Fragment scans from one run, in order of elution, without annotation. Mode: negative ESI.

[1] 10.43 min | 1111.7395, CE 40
78.9584 16
223.8677 13
241.0118 14
255.2359 23
279.2376 33
300.9871 43
310.2595 12
321.6743 12
541.4982 13
713.9346 14
833.5246 100

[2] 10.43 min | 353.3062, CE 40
83.0494 3
96.9598 11
97.9306 4
114.9341 10
120.9619 4
148.9574 9
183.0115 16
216.9460 3
221.7524 6
279.2717 6
300.9698 4
307.3043 5
335.2991 3
353.3057 100

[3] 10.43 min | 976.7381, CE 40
78.9579 24
152.9959 7
255.2334 46
279.2329 100
300.9915 27
524.5309 4
709.5801 8
768.5251 4
976.7398 79

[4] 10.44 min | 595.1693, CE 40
63.0204 1
99.9255 2
112.9599 1
112.9845 100
113.0080 1
141.9736 1
152.9965 3
156.1438 1
173.0298 1
180.9752 14
197.0555 1
248.9606 16
255.2329 46
267.9246 1
301.0020 7
316.9526 1
323.1794 2
323.2203 41
391.2220 13
410.2589 1
459.2057 15
525.6032 1

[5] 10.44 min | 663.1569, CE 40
112.9848 83
180.9733 11
215.8057 100
248.9636 23
255.2368 28
266.0462 11
296.9472 10
300.9874 29
323.2239 22
391.2226 18
431.7902 13
459.2111 20

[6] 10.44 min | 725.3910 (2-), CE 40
112.5550 2
112.9844 15
152.9954 13
171.1021 33
174.9544 5
205.5617 3
223.0000 2
241.0123 18
255.2332 26
293.2115 3
300.9771 14
301.0194 4
316.9457 6
385.1904 7
710.6349 6
725.3882 100
976.3602 3
1448.9846 4

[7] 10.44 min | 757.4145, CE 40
78.9583 45
140.1458 26
152.9968 26
171.1039 54
221.2091 25
221.7421 57
221.7635 26
251.1650 25
255.2349 47
300.9368 27
300.9963 100
725.4028 34

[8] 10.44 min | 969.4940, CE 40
139.8856 29
300.9700 100
301.0137 94
581.2805 33
710.7322 53
833.5299 58

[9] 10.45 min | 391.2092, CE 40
78.9578 2
112.9843 2
152.9950 16
255.1681 1
255.2329 100
323.2205 4

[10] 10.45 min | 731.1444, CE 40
69.0812 15
106.9615 15
112.9847 78
133.9581 15
152.9960 20
208.8896 13
248.9615 26
255.2330 67
267.8180 15
300.9845 100
323.2225 22
459.2041 18
497.1774 19
709.6498 28
709.7857 22

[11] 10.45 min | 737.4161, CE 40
112.9854 31
121.0021 14
155.8698 18
255.2327 100
300.9981 37
323.2211 76
533.4621 23

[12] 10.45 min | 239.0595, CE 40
74.9896 5
91.0211 6
93.0008 2
102.9557 40
112.9860 3
149.0107 3
190.9949 2
206.9990 1
218.9890 2
222.9926 3
223.0281 100

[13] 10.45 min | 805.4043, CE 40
112.9858 21
247.2503 25
255.2366 60
301.0042 100
323.2263 41
635.0438 28
711.0045 44

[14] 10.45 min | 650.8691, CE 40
93.0696 13
107.9958 14
179.1976 14
300.9807 100
301.0226 26

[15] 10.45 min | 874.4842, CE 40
300.9992 100
400.7202 20
470.6800 16
539.0098 21

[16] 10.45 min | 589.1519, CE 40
112.9845 100
146.9625 2
174.9552 4
180.9725 19
248.9324 2
248.9605 49
316.9099 1
316.9480 30
384.9356 4
385.1909 4
453.1861 1

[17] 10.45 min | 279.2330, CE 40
216.0948 3
238.9961 1
259.0019 1
279.2330 100

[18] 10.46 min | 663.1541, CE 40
85.0049 11
112.9845 83
180.9744 20
213.1730 12
248.9632 24
255.2336 62
300.9886 100
323.2246 25
390.6727 13
391.2243 15
411.0890 12
422.0066 13
459.2166 24
518.9754 12
573.3528 11

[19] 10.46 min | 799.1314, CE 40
112.9854 19
120.0970 14
187.9450 16
300.3170 13
300.9808 100
432.0622 16
710.5822 32

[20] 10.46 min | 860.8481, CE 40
88.0036 7
213.7885 100
213.8144 32
220.1406 8
241.0132 7
301.0030 28

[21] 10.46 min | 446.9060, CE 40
118.9668 5
146.9603 45
174.9555 100
192.7797 2
225.0103 3
242.9435 48
300.9648 8
301.0080 16
310.9351 6
420.9323 2

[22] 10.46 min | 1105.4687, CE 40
99.8658 24
140.1022 22
191.8603 30
202.1174 26
241.0164 27
300.9713 100
301.0148 89
398.9721 29
710.2039 47

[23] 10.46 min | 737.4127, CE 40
64.9286 24
158.8966 31
221.7462 67
233.1499 28
255.2366 91
300.9374 31
300.9960 100
323.2251 54
423.4445 29
459.3489 29
478.3280 29

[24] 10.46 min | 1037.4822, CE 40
214.1713 100
214.1961 15
255.2354 10
300.9924 36
303.2943 8
398.9666 8
741.3214 8
833.5259 29

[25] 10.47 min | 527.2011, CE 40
51.0232 2
78.9586 2
112.9845 81
116.8825 1
152.9949 12
180.9729 9
247.2219 1
248.9642 4
255.2053 3
255.2331 100
293.3587 1
300.9851 10
323.2205 46
391.2248 34
459.2128 40

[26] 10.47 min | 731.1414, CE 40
74.0027 11
78.9587 10
90.8715 11
112.9855 37
255.2357 42
300.9917 100
388.7741 13
459.2090 14
476.2888 11
710.9059 14
711.0380 27

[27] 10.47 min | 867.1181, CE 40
64.9579 12
79.1136 16
300.9774 100
343.1878 14
711.2399 41
755.5183 13
777.7946 15

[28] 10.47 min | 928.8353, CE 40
74.9734 16
196.2439 14
300.9860 100
392.2670 14
673.8037 16
711.1917 34
819.3216 20

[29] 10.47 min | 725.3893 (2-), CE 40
112.9845 17
146.9606 2
147.7198 3
152.9949 14
171.1020 42
172.4257 3
174.9546 3
188.4671 2
222.9998 4
241.0120 25
248.9603 5
255.2331 43
300.9705 9
301.0137 8
316.9473 6
317.8876 2
384.9345 5
385.1894 3
553.2781 4
590.5110 3
711.1225 5
725.3877 100

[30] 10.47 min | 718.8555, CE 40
113.1404 11
152.9960 11
221.1663 11
232.0416 10
255.2350 24
256.2398 15
270.0130 12
283.9376 11
300.9919 100
711.3438 33

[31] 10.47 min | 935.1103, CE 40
221.7501 82
300.9611 89
301.0165 100
301.0857 35
336.9651 31
393.1289 36
439.4400 39
640.7963 41
711.4852 36

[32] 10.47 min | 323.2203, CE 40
98.9550 3
214.9713 4
214.9972 2
255.2330 100
323.2205 62

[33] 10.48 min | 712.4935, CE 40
78.9580 31
85.0478 3
96.9690 4
147.9349 3
152.9950 34
255.2055 4
255.2330 100
279.2377 5
300.9875 5
456.2576 4
524.8895 3
712.4935 52

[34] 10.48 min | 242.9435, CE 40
118.9652 14
128.9970 1
146.9603 72
160.9781 3
174.9304 3
174.9554 100
175.0025 1
194.9880 2
202.9952 2
223.0015 2

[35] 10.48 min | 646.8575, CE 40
65.0271 19
90.0576 21
96.9420 20
133.9188 21
159.8759 20
180.1834 20
238.0566 22
300.9668 35
301.0088 100
334.9492 20
385.7875 22
429.9237 22
590.4811 21

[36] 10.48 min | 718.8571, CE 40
78.9583 48
152.9966 55
160.1868 51
221.7506 92
255.2355 51
256.2397 90
290.9768 63
291.0376 56
300.9451 49
300.9646 84
301.0074 100
301.0265 58
525.5552 64
600.2435 50

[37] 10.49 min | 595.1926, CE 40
71.9331 2
78.9585 4
112.9845 86
127.0413 2
152.9952 15
172.0667 2
180.9745 8
214.8455 11
214.8717 20
248.9641 8
255.2330 100
300.9849 8
323.2198 21
391.2250 30
433.9528 3
459.2125 48
535.3726 2
587.4596 2

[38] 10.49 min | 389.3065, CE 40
81.0334 21
96.9590 10
110.9754 1
123.0222 2
123.0441 76
215.0398 13
251.1890 1
300.9798 3
320.9559 2
321.2108 27
389.3065 100

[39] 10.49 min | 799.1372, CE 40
59.9985 15
63.0872 17
112.9847 26
121.0921 16
300.9677 84
301.0119 100
406.9066 18
578.7933 19
624.3192 17
713.3610 43

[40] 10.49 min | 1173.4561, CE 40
100.9775 20
221.7594 39
273.2313 24
300.9715 100
301.0359 51
713.3905 28

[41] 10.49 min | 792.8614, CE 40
112.9851 12
155.1755 11
215.9681 13
215.9928 100
300.9928 32
357.4001 11
404.3719 11
507.4584 12

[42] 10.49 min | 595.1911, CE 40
78.9583 5
94.1190 3
112.9844 82
152.9948 17
180.9742 8
216.0614 28
248.9635 8
255.2327 100
300.9966 8
323.2203 20
391.2258 38
396.3186 3
459.2120 44

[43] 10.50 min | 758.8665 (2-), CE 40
133.9043 11
148.7982 11
152.9948 24
171.1011 43
172.1055 17
179.5053 11
218.9678 12
241.0120 28
255.2318 31
256.2367 22
300.9821 100
710.3696 16
710.4917 23
726.3931 43
798.1071 12
1399.6747 13

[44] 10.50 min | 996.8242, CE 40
300.9962 100
512.3424 13
709.7719 20
709.8963 19
963.2582 13

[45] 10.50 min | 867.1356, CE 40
62.4597 12
64.3270 5
70.2620 5
75.7485 5
125.8363 5
213.5360 100
300.9811 25

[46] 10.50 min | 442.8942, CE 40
102.9557 100
112.9844 27
113.8502 4
162.2119 4
170.9434 19
180.9185 4
180.9747 6
183.1226 4
213.8235 68
238.9314 49
300.9667 7
301.0082 13
306.9233 8
359.1538 70
427.2169 31

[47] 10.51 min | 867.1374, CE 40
101.8996 17
301.0052 100
319.1548 19
416.8186 20
428.9752 20
453.0089 21
709.7641 39
748.1124 20

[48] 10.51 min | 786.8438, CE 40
89.1069 29
152.9973 26
301.0057 100
414.7661 26
463.8334 28
610.6384 28

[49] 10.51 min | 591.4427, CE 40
105.0339 4
112.9847 61
114.9898 11
128.8551 4
133.0287 23
152.9962 7
177.0188 5
180.9741 6
182.9778 5
248.9637 14
250.9676 17
300.9756 24
301.0170 8
316.9525 6
318.9567 8
576.4221 21
591.4431 100

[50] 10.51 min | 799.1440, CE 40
61.0054 25
152.1909 25
255.2367 36
300.9847 100
340.7034 26
747.1041 28
789.1699 27

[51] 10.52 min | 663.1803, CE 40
112.9855 58
215.9406 100
215.9666 43
255.2360 54
300.9844 34
459.2190 38

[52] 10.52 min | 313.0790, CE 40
52.0548 3
74.9895 21
91.0209 100
93.0009 10
154.9791 3
159.0777 4
244.9861 6
252.9898 4
264.9904 4
267.2730 5
272.9998 7
300.9884 25

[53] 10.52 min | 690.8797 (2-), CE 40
108.1614 16
126.5708 15
217.3780 16
230.2375 16
249.6795 17
257.1514 15
295.3425 17
300.9799 100
341.2618 15
710.5071 37
746.6543 16
1063.1346 18

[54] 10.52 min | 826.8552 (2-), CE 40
279.2327 92
300.9782 60
305.7043 9
366.2389 7
390.4786 7
505.3845 8
535.9398 8
711.0496 23
766.5377 100
1448.8978 9

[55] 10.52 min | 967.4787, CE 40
77.0441 8
180.1713 9
300.9921 100
380.1392 9
460.8807 9
611.2600 10
711.9115 29
771.9963 10
915.3834 9

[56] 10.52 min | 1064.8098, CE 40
149.8803 14
300.9969 100
710.6399 36
735.7258 17

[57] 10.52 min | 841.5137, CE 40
80.9645 39
94.8636 22
95.0596 23
221.7490 52
223.8582 28
232.0209 28
300.9452 39
301.0052 100
433.2004 27
575.9567 24
614.0269 26

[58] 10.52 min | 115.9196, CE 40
61.9140 9
62.5474 22
70.2779 8
95.3596 8
99.9253 23
102.6205 9
104.5631 8
115.9197 100

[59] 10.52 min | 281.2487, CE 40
240.9924 1
281.2487 100

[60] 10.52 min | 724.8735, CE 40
112.9858 100
300.9850 42
316.9518 55
483.4718 37

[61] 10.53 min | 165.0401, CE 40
74.9896 7
91.0209 4
93.0002 2
136.9315 2
149.0087 100
149.0374 1
165.0402 31

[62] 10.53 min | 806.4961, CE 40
78.8932 6
79.9134 5
185.8952 6
213.9203 100
279.2332 27
301.0017 24
603.2231 6

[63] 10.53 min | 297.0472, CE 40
92.9276 10
132.9819 12
140.0793 5
149.0089 46
160.9777 17
216.2444 17
221.7614 5
256.9846 9
264.9844 23
276.9924 6
281.0193 9
297.0474 100

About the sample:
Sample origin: Triticum aestivum
Acquired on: Thermo Q Exactive HF-X Orbitrap
Material: grain
Method: negative polarity, C18
Extract: 80% methanol
Strain: Zhoumai 22
Sample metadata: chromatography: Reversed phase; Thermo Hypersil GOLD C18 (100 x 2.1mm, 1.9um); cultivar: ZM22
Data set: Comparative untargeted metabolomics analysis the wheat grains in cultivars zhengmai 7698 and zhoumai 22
